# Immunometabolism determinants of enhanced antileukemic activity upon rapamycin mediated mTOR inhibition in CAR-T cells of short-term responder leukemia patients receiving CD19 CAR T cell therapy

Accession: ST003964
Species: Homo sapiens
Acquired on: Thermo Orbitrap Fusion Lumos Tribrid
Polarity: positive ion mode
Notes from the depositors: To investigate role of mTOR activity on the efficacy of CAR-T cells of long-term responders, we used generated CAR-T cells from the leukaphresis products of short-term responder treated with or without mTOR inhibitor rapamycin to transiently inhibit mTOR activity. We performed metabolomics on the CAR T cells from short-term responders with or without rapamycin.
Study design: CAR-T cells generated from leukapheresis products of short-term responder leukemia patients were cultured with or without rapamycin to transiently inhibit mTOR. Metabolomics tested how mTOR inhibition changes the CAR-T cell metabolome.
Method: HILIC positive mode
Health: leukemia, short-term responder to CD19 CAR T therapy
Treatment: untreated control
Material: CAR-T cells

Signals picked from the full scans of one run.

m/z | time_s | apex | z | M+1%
337.274 | 63 | 2.4e5 | - | -
258.206 | 63 | 1.8e5 | - | -
163.148 | 64 | 9.8e5 | - | -
319.230 | 64 | 9.5e5 | - | -
398.342 | 64 | 8.5e5 | - | -
253.021 | 64 | 7.8e5 | - | -
418.244 | 64 | 7.4e5 | - | -
181.159 | 64 | 6.6e5 | - | -
393.086 | 64 | 5.9e5 | - | -
656.314 | 64 | 5.8e5 | - | -
237.185 | 64 | 5.3e5 | - | -
689.425 | 64 | 5.1e5 | - | -
413.196 | 64 | 4.9e5 | - | -
175.148 | 64 | 4.7e5 | - | -
395.243 | 64 | 4.4e5 | - | -
121.101 | 64 | 4.4e5 | - | -
540.533 | 64 | 4.2e5 | - | -
254.212 | 64 | 4.2e5 | - | -
111.080 | 64 | 3.6e5 | - | -
131.086 | 64 | 3.6e5 | - | -
144.989 | 64 | 3.1e5 | - | -
135.117 | 64 | 2.8e5 | - | -
364.342 | 64 | 2.4e5 | - | -
366.373 | 64 | 2.4e5 | - | -
272.222 | 64 | 2.4e5 | - | -
168.983 | 64 | 1.8e5 | - | -
323.258 | 64 | 1.8e5 | - | -
397.962 | 64 | 1.5e5 | - | -
91.054 | 65 | 1.3e6 | - | -
95.085 | 65 | 1.3e6 | - | -
543.343 | 65 | 1.1e6 | 1 | 41
147.080 | 65 | 9.8e5 | - | -
439.339 | 65 | 9.0e5 | - | -
133.101 | 65 | 8.0e5 | - | -
149.096 | 65 | 7.9e5 | - | -
376.259 | 65 | 7.0e5 | - | -
284.295 | 65 | 6.8e5 | - | -
227.164 | 65 | 6.4e5 | - | -
518.492 | 65 | 6.3e5 | - | -
211.169 | 65 | 5.5e5 | - | -
